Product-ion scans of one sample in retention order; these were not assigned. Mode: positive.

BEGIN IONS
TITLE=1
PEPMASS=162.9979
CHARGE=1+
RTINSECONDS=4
80.945 137
84.960 600
102.970 175
105.033 45
116.966 558
120.981 88
134.012 42
139.982 999
140.030 220
140.982 47
END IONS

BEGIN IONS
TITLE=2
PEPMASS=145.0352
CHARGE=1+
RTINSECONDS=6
56.965 50
84.960 999
97.008 54
102.970 265
120.981 167
121.966 53
122.019 694
END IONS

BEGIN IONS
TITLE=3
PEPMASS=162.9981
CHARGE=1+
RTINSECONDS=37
80.945 100
84.960 499
102.970 160
105.034 50
116.966 432
120.981 86
139.982 999
140.030 211
140.983 40
END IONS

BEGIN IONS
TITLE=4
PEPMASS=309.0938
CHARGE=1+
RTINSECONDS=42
72.081 79
84.081 55
86.096 171
143.165 52
272.149 197
290.157 84
309.094 999
END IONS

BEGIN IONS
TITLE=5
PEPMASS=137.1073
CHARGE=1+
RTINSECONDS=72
55.935 175
81.040 12
88.968 25
91.054 47
96.081 13
109.065 23
110.060 13
114.971 168
119.085 12
128.951 285
132.958 15
137.107 999
END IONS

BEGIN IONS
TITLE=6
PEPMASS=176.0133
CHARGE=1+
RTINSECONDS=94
55.935 319
88.969 132
97.008 87
106.992 153
114.972 122
125.003 633
125.961 209
128.951 999
135.945 348
144.966 75
146.961 892
153.956 335
158.003 122
158.961 82
166.029 74
176.013 103
END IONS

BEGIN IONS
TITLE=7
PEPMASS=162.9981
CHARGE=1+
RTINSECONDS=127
80.945 127
84.960 418
98.956 49
102.970 148
105.034 50
116.966 482
120.981 64
138.986 57
139.982 999
140.030 257
140.982 53
END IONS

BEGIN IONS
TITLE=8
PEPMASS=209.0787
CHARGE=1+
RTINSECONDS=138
84.960 999
92.080 53
102.970 348
120.981 107
143.997 378
144.962 58
145.101 77
149.060 253
157.993 316
167.977 286
185.988 344
203.939 115
209.079 299
END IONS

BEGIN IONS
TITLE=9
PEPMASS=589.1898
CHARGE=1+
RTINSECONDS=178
70.065 115
72.081 79
86.096 135
137.060 65
198.192 59
419.037 93
533.648 64
589.187 999
END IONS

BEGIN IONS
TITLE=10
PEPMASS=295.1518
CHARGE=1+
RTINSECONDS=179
58.071 47
70.065 87
81.070 64
84.081 78
102.091 53
120.081 97
126.092 102
130.840 65
139.050 75
140.006 61
149.097 112
203.082 57
213.164 80
217.162 59
234.902 66
264.710 73
295.150 999
END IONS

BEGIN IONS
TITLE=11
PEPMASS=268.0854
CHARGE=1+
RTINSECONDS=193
207.102 101
227.059 467
245.070 999
263.080 508
END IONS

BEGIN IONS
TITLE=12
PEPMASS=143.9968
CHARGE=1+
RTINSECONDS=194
56.965 112
70.013 64
79.018 677
84.960 999
88.023 532
97.008 43
102.970 298
120.024 86
120.981 182
121.966 69
122.019 383
END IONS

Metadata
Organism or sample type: Rattus norvegicus
MS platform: maXis
Method: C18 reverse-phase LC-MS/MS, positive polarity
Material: feces
Data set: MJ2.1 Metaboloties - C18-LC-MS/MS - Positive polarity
